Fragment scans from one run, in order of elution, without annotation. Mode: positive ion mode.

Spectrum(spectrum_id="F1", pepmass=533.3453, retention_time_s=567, mzs=np.array([533.3455,166.0889,531.3849,133.0853,144.0755,177.1114,188.1005,377.2129,333.1837,530.3310,421.2332,525.2847,354.2338,199.0974,413.2853,530.8314,435.2180]), intensities=np.array([100.00,4.10,4.06,3.77,3.65,2.83,2.61,2.07,1.95,1.64,1.27,1.27,1.26,1.19,1.19,1.06,1.04]))

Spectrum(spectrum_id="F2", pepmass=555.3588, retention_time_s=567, mzs=np.array([555.3590,333.1868,177.1111,133.0850,166.0842]), intensities=np.array([100.00,5.87,5.26,4.09,4.03]))

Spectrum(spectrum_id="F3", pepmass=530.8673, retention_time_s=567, mzs=np.array([133.0855,144.0750,166.0874,377.2095,177.1112,221.1353,421.2281,525.2916,333.1843,289.1626,188.0999,471.3345,375.1941,529.3671,178.1133,378.2121,463.2476,419.2296,507.2747]), intensities=np.array([100.00,99.80,98.88,70.36,67.68,65.04,62.94,58.01,52.83,50.93,27.95,27.37,27.00,26.25,25.29,22.62,21.29,20.91,20.53]))

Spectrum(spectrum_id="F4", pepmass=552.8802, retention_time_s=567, mzs=np.array([166.0886,133.0842,419.2253,144.0764,177.1132]), intensities=np.array([100.00,89.29,82.86,80.02,79.27]))

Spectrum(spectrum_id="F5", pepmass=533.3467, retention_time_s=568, mzs=np.array([533.3457,166.0845,133.0855,177.1111,377.2132,333.1917,525.2861,188.0985,531.3872,221.1452,331.1781,334.1879,305.1501,413.2871]), intensities=np.array([100.00,6.30,4.30,3.85,2.56,2.54,2.44,2.10,2.02,1.94,1.77,1.71,1.55,1.55]))

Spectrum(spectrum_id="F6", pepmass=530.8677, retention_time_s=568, mzs=np.array([133.0839,177.1098,144.0768,166.0882,377.2127,333.1860,525.2905,135.1039,221.1332,210.1167]), intensities=np.array([100.00,55.52,50.15,42.46,32.23,31.88,28.34,22.99,22.99,19.80]))

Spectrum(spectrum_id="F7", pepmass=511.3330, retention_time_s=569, mzs=np.array([511.3320,133.0849,177.1103,144.0733,333.1866,377.2090,508.8228,188.1035,509.3346,166.0875,419.2237,481.2567,289.1662,221.1352,427.2989,199.0880,265.1600]), intensities=np.array([100.00,5.50,4.50,4.29,3.94,3.85,2.46,2.16,1.88,1.86,1.80,1.52,1.51,1.49,1.45,1.17,1.09]))

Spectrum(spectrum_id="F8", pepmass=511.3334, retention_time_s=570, mzs=np.array([511.3315,177.1122,133.0856,144.0747,421.2335,166.0879,333.1849,377.2146,422.2451,188.0993,397.2751,481.2600,509.3245,391.1799]), intensities=np.array([100.00,4.24,4.19,3.75,2.88,2.82,2.39,2.05,1.57,1.54,1.48,1.45,1.40,1.31]))

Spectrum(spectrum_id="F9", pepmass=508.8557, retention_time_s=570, mzs=np.array([144.0746,133.0850,166.0878,177.1096,377.2104,289.1618,333.1951,481.2593,419.2360,188.1022,375.1992,117.0895]), intensities=np.array([100.00,86.67,76.81,52.78,48.85,27.15,26.32,25.32,22.36,21.55,19.90,19.24]))

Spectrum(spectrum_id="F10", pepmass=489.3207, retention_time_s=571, mzs=np.array([489.3201,133.0847,333.1888,486.8192,177.1107,481.2633,166.0863,144.0757,487.3506,221.1362,377.2128,437.2353,289.1636,441.3049,188.0987,482.2578,443.2907,287.1483,421.2436,471.3280]), intensities=np.array([100.00,3.60,3.38,2.79,2.63,2.46,2.26,2.23,1.91,1.77,1.68,1.45,1.18,1.15,1.13,1.11,1.03,0.95,0.95,0.94]))

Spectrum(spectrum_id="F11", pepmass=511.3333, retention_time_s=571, mzs=np.array([511.3328,133.0845,144.0747,177.1091,377.2100,333.1788]), intensities=np.array([100.00,11.94,11.54,9.18,7.62,6.46]))

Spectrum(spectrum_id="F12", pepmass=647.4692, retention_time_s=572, mzs=np.array([647.4672,177.1111]), intensities=np.array([100.00,1.87]))

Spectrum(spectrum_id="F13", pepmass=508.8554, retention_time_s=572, mzs=np.array([133.0872,377.2097,144.0772,177.1112,289.1526]), intensities=np.array([100.00,82.23,63.62,58.69,49.17]))

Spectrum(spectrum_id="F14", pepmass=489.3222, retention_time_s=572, mzs=np.array([489.3212,133.0860,487.3593,144.0752,437.2300,377.2075,177.1112,481.2622,188.1015,221.1381,479.2408,427.3040,486.3167,486.8147,166.0907,463.2565,334.1930,333.1856]), intensities=np.array([100.00,5.53,4.49,3.95,3.93,3.52,3.07,2.99,2.60,2.53,2.51,2.33,2.26,2.09,2.04,1.97,1.91,1.89]))

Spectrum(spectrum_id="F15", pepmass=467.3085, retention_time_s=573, mzs=np.array([467.3070,464.3024,144.0758,437.2393,177.1098,289.1646,375.2000,464.8083,133.0864,333.1882]), intensities=np.array([100.00,5.18,3.79,2.58,2.24,1.99,1.96,1.65,1.53,1.53]))

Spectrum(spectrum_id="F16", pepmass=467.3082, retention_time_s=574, mzs=np.array([467.3060,133.0854,437.2316,333.1823,289.1648,377.2175,144.0738,331.1714,166.0874]), intensities=np.array([100.00,6.17,3.78,3.23,3.06,2.85,2.78,2.71,2.64]))

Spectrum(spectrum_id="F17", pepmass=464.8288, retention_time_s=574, mzs=np.array([133.0844,437.2342,134.0876,144.0737,177.1114,377.2186,166.0850,331.1852]), intensities=np.array([100.00,89.39,60.61,58.73,53.79,52.27,45.45,45.09]))

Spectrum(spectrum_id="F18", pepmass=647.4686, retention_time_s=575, mzs=np.array([647.4679]), intensities=np.array([100.00]))

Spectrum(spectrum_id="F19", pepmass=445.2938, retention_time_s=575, mzs=np.array([445.2952,442.7903,443.3317,442.2925,443.2890,144.0742,437.2335]), intensities=np.array([100.00,14.33,12.11,9.36,8.77,8.44,7.53]))

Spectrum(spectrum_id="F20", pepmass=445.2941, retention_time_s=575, mzs=np.array([445.2919,442.7864,442.2758,443.3323,443.2916,277.0876,144.0728,437.2278,207.0525,443.7898]), intensities=np.array([100.00,9.94,8.39,7.73,7.23,7.07,6.02,5.96,5.74,5.74]))

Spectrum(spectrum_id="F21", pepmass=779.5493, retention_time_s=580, mzs=np.array([779.5511]), intensities=np.array([100.00]))

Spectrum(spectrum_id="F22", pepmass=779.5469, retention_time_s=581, mzs=np.array([779.5457]), intensities=np.array([100.00]))

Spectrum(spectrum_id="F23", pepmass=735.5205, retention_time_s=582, mzs=np.array([735.5212]), intensities=np.array([100.00]))

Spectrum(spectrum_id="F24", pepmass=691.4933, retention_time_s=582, mzs=np.array([691.4937,688.7767]), intensities=np.array([100.00,1.68]))

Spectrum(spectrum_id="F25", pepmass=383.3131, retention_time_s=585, mzs=np.array([383.3123,368.3882,338.3799,350.3806]), intensities=np.array([100.00,34.84,12.52,6.12]))

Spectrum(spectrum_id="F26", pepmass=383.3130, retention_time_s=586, mzs=np.array([383.3132,368.3884,338.3723,350.3774,324.3560,95.0872]), intensities=np.array([100.00,39.82,25.44,12.70,5.84,5.25]))

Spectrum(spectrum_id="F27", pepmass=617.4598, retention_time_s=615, mzs=np.array([617.4594,616.4104]), intensities=np.array([100.00,1.98]))

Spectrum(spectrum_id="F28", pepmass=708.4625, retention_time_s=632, mzs=np.array([708.4628,133.0856,166.0912,177.1135,144.0749]), intensities=np.array([100.00,9.16,7.29,6.17,4.42]))

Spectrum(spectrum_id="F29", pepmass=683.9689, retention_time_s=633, mzs=np.array([133.0850,144.0737,221.1320,377.2165,166.0887,333.1886]), intensities=np.array([100.00,50.34,31.79,30.91,28.25,24.72]))

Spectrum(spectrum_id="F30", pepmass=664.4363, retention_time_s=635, mzs=np.array([664.4343,177.1134,144.0768,166.0896,657.3506]), intensities=np.array([100.00,8.39,6.61,5.05,4.42]))

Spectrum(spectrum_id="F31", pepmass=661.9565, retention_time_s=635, mzs=np.array([177.1110,144.0765,133.0887,155.0972,210.1145,333.1862,166.0908,421.2334]), intensities=np.array([100.00,86.47,84.23,75.20,57.52,51.51,45.48,41.72]))

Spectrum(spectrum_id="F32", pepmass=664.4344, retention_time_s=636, mzs=np.array([664.4346,133.0865,144.0742,177.1086]), intensities=np.array([100.00,5.58,4.31,4.31]))

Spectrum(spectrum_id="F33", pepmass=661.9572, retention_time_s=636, mzs=np.array([659.4704,133.0830,144.0756,177.1124,377.2093,166.0881]), intensities=np.array([100.00,66.65,53.08,42.94,32.01,29.08]))

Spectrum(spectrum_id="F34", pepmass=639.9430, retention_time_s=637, mzs=np.array([177.1107,166.0879,117.0886,144.0783]), intensities=np.array([100.00,84.28,45.70,44.65]))

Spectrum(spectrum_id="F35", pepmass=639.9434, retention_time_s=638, mzs=np.array([177.1119,144.0733,188.1002,133.0851,166.0896,333.1843,613.3326,421.2437,210.1180,221.1348,331.1780]), intensities=np.array([100.00,77.54,58.11,45.78,38.67,28.74,25.49,25.27,24.19,23.97,23.33]))

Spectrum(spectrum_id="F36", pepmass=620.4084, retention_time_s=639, mzs=np.array([620.4058,221.1367,166.0844,333.1810]), intensities=np.array([100.00,7.84,7.22,4.73]))

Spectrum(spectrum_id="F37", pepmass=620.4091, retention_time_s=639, mzs=np.array([620.4076,144.0752,133.0838,177.1102,166.0881,333.1808,507.2907,463.2381,479.2420,265.1651,421.2335,377.2076,499.3531]), intensities=np.array([100.00,6.23,5.81,5.61,5.54,3.61,3.20,3.15,2.89,2.71,2.64,2.62,2.62]))

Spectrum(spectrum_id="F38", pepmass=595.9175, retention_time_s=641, mzs=np.array([166.0894,133.0849,144.0775,177.1104,377.2166,283.2657,269.2492,465.2585,289.1626,221.1423,311.2978,421.2338,297.2725]), intensities=np.array([100.00,96.83,75.39,64.99,60.25,53.96,43.53,43.53,38.79,38.16,37.87,37.23,33.45]))

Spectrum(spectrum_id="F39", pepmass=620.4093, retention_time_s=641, mzs=np.array([620.4086,144.0763,210.1133]), intensities=np.array([100.00,11.32,6.17]))

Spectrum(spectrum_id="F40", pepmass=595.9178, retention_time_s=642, mzs=np.array([144.0761,177.1095,133.0842,377.2028,269.2459,221.1318,188.1008,283.2625,166.0876,419.2225]), intensities=np.array([100.00,82.47,68.31,42.92,36.13,35.35,34.55,33.25,32.71,30.64]))

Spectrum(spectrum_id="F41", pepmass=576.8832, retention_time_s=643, mzs=np.array([576.8829,144.0737,177.1131,569.3140]), intensities=np.array([100.00,8.49,6.60,6.60]))

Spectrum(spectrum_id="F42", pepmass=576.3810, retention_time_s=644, mzs=np.array([576.3821,144.0753,133.0855,166.0882,378.2266]), intensities=np.array([100.00,8.09,7.56,4.53,3.88]))

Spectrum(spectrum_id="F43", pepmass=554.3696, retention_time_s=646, mzs=np.array([554.3704,133.0851,188.1007,177.1151,333.1883,144.0769]), intensities=np.array([100.00,8.11,6.37,5.97,5.97,5.62]))

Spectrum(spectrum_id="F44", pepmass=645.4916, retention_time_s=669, mzs=np.array([645.4916,643.4706]), intensities=np.array([100.00,12.71]))

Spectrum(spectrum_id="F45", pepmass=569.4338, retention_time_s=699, mzs=np.array([569.4334,383.3240]), intensities=np.array([100.00,8.20]))

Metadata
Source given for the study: Homo sapiens
Mass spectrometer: maXis
Sample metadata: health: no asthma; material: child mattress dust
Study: Mattress Dust
Repository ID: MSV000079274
